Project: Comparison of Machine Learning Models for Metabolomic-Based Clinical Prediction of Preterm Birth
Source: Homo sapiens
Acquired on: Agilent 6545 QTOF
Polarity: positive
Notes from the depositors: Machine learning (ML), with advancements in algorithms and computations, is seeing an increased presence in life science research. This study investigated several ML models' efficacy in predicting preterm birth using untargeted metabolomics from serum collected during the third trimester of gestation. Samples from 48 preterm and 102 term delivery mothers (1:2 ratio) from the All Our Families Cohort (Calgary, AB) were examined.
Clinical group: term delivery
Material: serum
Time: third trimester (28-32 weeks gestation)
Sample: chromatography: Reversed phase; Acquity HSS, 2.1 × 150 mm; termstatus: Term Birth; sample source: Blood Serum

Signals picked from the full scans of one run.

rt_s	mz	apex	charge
491	373.218	1.4e3	-
491	237.145	8.2e2	-
492	397.182	1.6e3	-
492	285.065	1.3e3	-
492	414.298	4.2e3	1
492	450.320	4.1e3	1
492	379.207	2.0e3	1
492	265.148	1.7e3	2
492	397.218	1.3e3	-
492	257.070	1.1e3	-
492	630.386	1.1e3	2
492	370.293	1.0e3	-
492	230.112	1.0e3	-
492	347.265	9.4e2	-
492	359.218	9.1e2	-
492	494.283	9.0e2	-
492	327.191	8.7e2	-
493	432.309	3.0e3	1
493	244.637	1.9e3	-
493	353.156	1.2e3	-
493	224.095	9.5e2	-
493	329.315	9.5e2	-
493	219.135	9.2e2	-
493	608.373	1.6e3	2
493	263.161	6.7e3	1
494	439.192	8.7e2	-
494	255.099	1.0e3	-
494	586.360	1.8e3	2
494	563.374	1.4e3	-
495	240.120	1.7e3	1
495	564.848	1.3e3	2
495	248.162	1.1e3	-
495	253.140	6.3e3	1
495	309.130	5.7e3	1
495	233.151	3.0e3	1
495	155.570	2.8e3	2
495	343.207	6.4e3	1
495	275.122	4.2e3	1
495	213.148	3.2e3	1
495	455.223	1.4e3	-
495	269.106	1.1e3	-
495	185.153	8.9e2	-
496	135.056	1.1e3	-
496	404.205	1.3e3	-
496	153.127	1.0e3	-
496	387.178	2.0e3	1
496	316.187	1.2e3	-
496	189.090	9.1e2	-
496	425.135	8.8e2	1
497	207.135	1.4e3	-
497	396.239	9.7e2	-
497	564.347	2.2e3	-
497	262.177	1.5e3	-
497	291.205	8.5e2	-
498	347.180	2.9e3	1
498	439.228	2.9e3	1
498	542.333	2.7e3	2
498	171.085	2.5e3	2
498	349.161	1.3e3	-
498	309.202	1.1e3	-
498	469.239	9.7e2	1
498	335.182	5.2e3	1
498	341.165	1.1e3	1
499	191.598	3.3e3	2
499	418.252	8.3e2	-
499	498.307	2.8e3	2
500	520.320	2.5e3	2
500	126.075	8.8e2	-
500	393.187	1.7e3	1
500	280.189	1.2e3	-
500	374.226	1.0e3	2
501	307.114	1.3e3	-
501	476.294	2.2e3	2
502	254.120	2.7e3	1
502	279.192	1.6e3	-
502	681.436	1.4e3	1
503	255.156	1.6e3	-
503	291.155	1.2e3	-
503	263.161	6.6e3	1
503	351.215	6.4e3	1
503	759.427	5.4e3	1
503	386.252	4.9e3	1
503	224.603	1.4e3	2
503	208.065	1.2e3	-
503	476.185	9.5e2	-
503	449.212	8.5e2	-
503	195.583	8.4e2	-
503	204.090	5.6e3	2
503	333.166	4.8e3	1
503	637.410	2.3e3	1
503	251.162	1.4e3	-
504	593.385	3.9e3	1
504	277.178	1.9e3	1
504	341.119	1.3e3	-
504	472.301	3.4e3	1
504	450.319	3.1e3	1
504	454.281	2.1e3	-
504	414.299	1.1e3	1
504	432.308	8.7e2	-
505	549.359	5.5e3	1
505	269.171	3.7e3	1
505	242.069	1.3e3	-
505	114.502	1.1e3	-
505	93.988	9.9e2	-
505	121.028	9.6e2	-
505	467.166	3.2e3	1
505	307.047	2.5e3	1
505	275.161	2.0e3	-
505	137.523	1.5e3	-
505	531.218	1.2e3	1
505	324.038	8.7e2	-
506	299.182	2.5e3	1
506	360.177	1.1e3	-
506	313.101	9.7e2	-
506	454.783	9.4e2	-
507	251.127	5.2e3	1
507	379.207	3.2e3	1
507	291.119	1.1e3	-
507	500.377	1.0e3	-
507	152.564	1.0e3	-
507	209.117	3.1e3	-
507	174.559	2.3e3	-
507	349.161	1.3e3	-
507	316.320	9.1e2	-
508	432.268	1.5e3	1
508	437.192	2.3e3	1
508	272.293	1.1e3	-
509	411.197	1.6e3	-
509	439.229	4.4e3	1
509	505.277	1.0e3	1
510	281.171	1.8e3	-
510	319.150	1.4e3	-
510	295.188	9.8e2	-
510	280.190	8.9e2	-
511	277.104	6.3e3	1
511	237.112	3.4e3	1
511	195.101	3.1e3	1
511	171.138	1.1e3	-
511	167.552	9.8e2	-
511	317.171	9.7e2	-
511	410.254	9.0e2	-
511	299.085	8.8e2	-
511	332.315	2.0e3	1
511	153.127	1.2e3	-
512	331.150	4.6e3	1
512	277.140	2.3e3	1
512	483.255	1.7e3	1
512	425.184	1.1e3	-
512	330.299	1.0e3	-
512	209.153	5.2e3	1
512	213.096	4.2e3	2
512	231.135	2.4e3	1
512	404.262	1.5e3	1
512	456.351	1.2e3	1
513	233.609	1.9e3	2
513	431.200	1.0e3	-
513	335.218	9.6e2	-
513	306.203	3.9e3	1
513	423.233	1.8e3	1
513	122.096	1.8e3	-
513	284.221	1.3e3	-
513	121.088	1.7e3	-
513	615.882	9.1e2	-
514	305.171	1.6e3	-
514	128.951	2.2e3	-
514	303.156	1.9e3	-
514	96.960	1.2e3	-
514	615.380	1.3e3	-
515	221.150	5.1e3	-
515	186.185	1.7e3	-
515	305.208	9.0e2	-
515	142.976	1.3e3	-
516	321.166	1.2e3	-
516	593.869	9.2e2	2
516	395.202	5.2e3	1
517	323.146	5.4e3	1
517	418.284	1.7e3	1
517	207.135	1.7e3	-
517	491.298	8.8e2	-
517	308.124	1.2e3	1
518	195.582	2.4e3	2
518	209.117	8.5e2	-
518	445.198	2.0e3	1
518	361.233	1.6e3	-
518	379.207	1.3e3	1
518	355.148	1.2e3	-
518	571.855	1.0e3	2
518	315.155	1.7e3	-
518	332.314	1.6e3	-
518	469.286	1.1e3	-
519	252.122	1.2e3	-
519	571.354	1.6e3	-
519	329.004	1.2e3	-
519	261.145	1.1e3	-
519	273.145	4.7e3	1
519	348.988	3.8e3	1
519	251.163	3.5e3	1
519	327.006	1.5e3	-
519	98.984	1.1e3	-
520	317.135	3.9e3	1
520	289.176	2.7e3	1
520	212.200	1.1e3	-
520	135.080	1.1e3	-
520	352.983	1.0e3	-
520	373.254	4.5e3	1
520	407.202	2.7e3	1
520	417.223	2.1e3	1
520	239.125	1.4e3	-
520	258.278	9.3e2	-
521	447.273	1.6e3	2
521	339.213	2.4e3	1
522	271.189	1.6e3	1
522	549.843	1.1e3	-
522	257.174	2.6e3	-
522	184.591	1.7e3	-
522	345.202	3.1e3	1
522	371.325	1.8e3	1
522	330.299	1.3e3	1
523	517.275	1.9e3	1
523	164.077	1.8e3	2
523	343.247	7.0e3	1
523	361.257	6.3e3	1
523	200.106	2.7e3	2
524	316.187	5.6e3	1
524	425.260	2.0e3	-
524	527.830	9.7e2	-
524	403.749	9.2e2	-
524	186.956	1.4e3	-
525	363.176	5.2e3	1
525	195.583	3.4e3	2
525	403.247	2.2e3	-
525	527.328	1.8e3	1
525	265.140	1.1e3	-
525	475.286	8.8e2	1
526	235.166	1.5e3	-
526	309.159	6.8e3	1
526	379.171	1.2e3	1
527	279.156	1.5e3	-
527	739.479	1.4e3	-
527	621.416	9.6e2	-
527	381.234	2.0e3	-
527	253.631	9.2e2	-
528	505.817	8.3e2	-
528	468.307	3.3e3	1
528	490.289	1.3e3	-
528	295.152	1.1e3	1
528	351.214	1.9e3	1
528	224.603	1.6e3	2
528	393.284	9.8e2	-
529	369.226	4.2e3	1
529	386.252	2.1e3	1
529	759.427	1.7e3	1
529	407.181	1.7e3	1
529	313.165	1.0e3	-
529	412.320	3.1e3	1
529	381.736	8.2e2	-
530	283.129	2.0e3	1
530	431.260	1.3e3	-
530	335.145	1.0e3	-
530	453.244	3.1e3	1
530	695.453	3.1e3	-
530	163.585	1.7e3	2
530	483.302	1.4e3	-
530	331.142	8.3e2	-
531	777.392	1.8e3	1
531	181.075	1.1e3	-
531	254.100	8.5e2	-
531	387.192	6.3e3	1
531	233.587	1.7e3	2
532	160.562	3.0e3	2
532	652.430	1.3e3	-
532	299.220	1.1e3	-
532	696.456	9.1e2	-
532	172.169	1.7e3	-
532	461.289	9.1e2	-
534	651.427	5.4e3	-
535	325.161	6.9e3	1
535	449.212	2.1e3	1
535	347.181	1.6e3	-
535	319.187	1.3e3	-
535	296.161	1.0e3	-
535	644.401	9.0e2	1
535	335.182	3.4e3	1
535	251.198	1.1e3	-
536	359.218	4.5e3	1
536	267.156	2.3e3	1
536	602.445	1.1e3	1
536	607.401	6.2e3	1
536	569.327	2.9e3	-
536	211.132	2.2e3	1
536	483.254	1.4e3	1
536	257.116	1.1e3	-
536	361.196	1.1e3	-
536	409.214	9.3e2	-
536	294.205	9.0e2	-
536	125.986	3.9e3	-
536	255.096	3.2e3	-
536	244.128	1.8e3	-
536	365.192	1.6e3	1
536	357.125	1.4e3	-
536	353.093	1.3e3	-
536	259.127	1.1e3	-
536	323.083	9.0e2	-
537	158.962	6.2e3	-
537	90.976	3.9e3	-
537	238.110	3.2e3	1
537	197.085	2.9e3	1
537	297.109	2.7e3	1
537	288.921	2.0e3	-
537	203.102	1.8e3	-
537	107.966	1.5e3	-
537	220.934	1.5e3	-
537	243.090	1.4e3	-
537	273.143	1.1e3	-
537	421.119	9.7e2	-
537	401.045	8.2e2	-
537	353.132	3.6e3	1
537	299.080	2.9e3	-
537	271.086	2.4e3	1
537	285.146	1.7e3	-
537	396.240	1.4e3	1
537	333.059	1.2e3	-
537	243.941	1.1e3	-
537	265.071	9.8e2	-
537	254.083	9.3e2	-
537	294.937	9.1e2	-
537	284.116	1.1e3	-
537	379.183	8.4e2	-
538	353.192	3.4e3	1
538	447.195	6.6e3	1
538	357.202	4.0e3	1
538	278.208	2.6e3	1
538	645.322	2.1e3	1
538	623.340	1.4e3	1
538	341.132	1.3e3	-
538	426.253	1.2e3	-
538	249.182	9.6e2	-
538	403.237	9.3e2	-
538	420.258	3.4e3	1
538	519.252	2.0e3	1
538	319.150	1.9e3	-
538	465.244	1.1e3	-
538	540.304	8.4e2	-
539	209.189	4.7e3	1
539	297.145	2.9e3	1
539	191.179	2.0e3	-
539	221.093	9.3e2	-
539	518.323	1.3e3	-
539	492.312	9.8e2	1
539	235.166	1.9e3	1
539	327.192	1.6e3	1
539	622.387	9.7e2	2
539	274.179	9.4e2	-
539	135.116	8.6e2	-
540	520.320	1.3e3	2
540	558.419	1.1e3	-
540	465.208	8.6e2	-
540	851.396	4.6e3	1
540	234.148	2.9e3	-
540	498.307	2.1e3	2
540	119.086	2.0e3	-
540	227.082	1.5e3	2
541	253.631	6.9e3	2
541	460.268	1.9e3	-
541	329.207	2.4e3	1
541	285.203	1.3e3	-
541	600.375	1.1e3	2
542	295.188	1.8e3	1
542	187.585	1.2e3	-
542	569.328	5.2e3	1
542	310.234	1.3e3	-
543	369.226	6.2e3	1
543	542.323	5.7e3	1
543	186.185	2.4e3	1
543	564.304	1.8e3	1
543	759.426	8.8e2	-
543	379.171	8.6e2	-
543	290.638	1.6e3	2
543	473.816	9.5e2	2
543	224.603	1.8e3	2
543	204.090	8.7e2	-
544	476.294	2.8e3	-
544	239.161	2.8e3	1
544	287.161	1.1e3	-
544	321.166	9.7e2	-
544	247.166	2.0e3	1
544	212.200	1.7e3	-
545	111.116	8.2e2	-
545	454.281	3.5e3	1
545	476.796	1.2e3	2
545	121.088	1.1e3	-
545	224.142	9.6e2	-
545	451.803	1.2e3	-
546	122.096	1.6e3	-
546	578.361	1.3e3	-
546	198.185	9.0e2	-
546	454.783	1.5e3	-
546	279.192	2.1e3	1
546	219.136	8.5e2	-
547	514.393	1.3e3	-
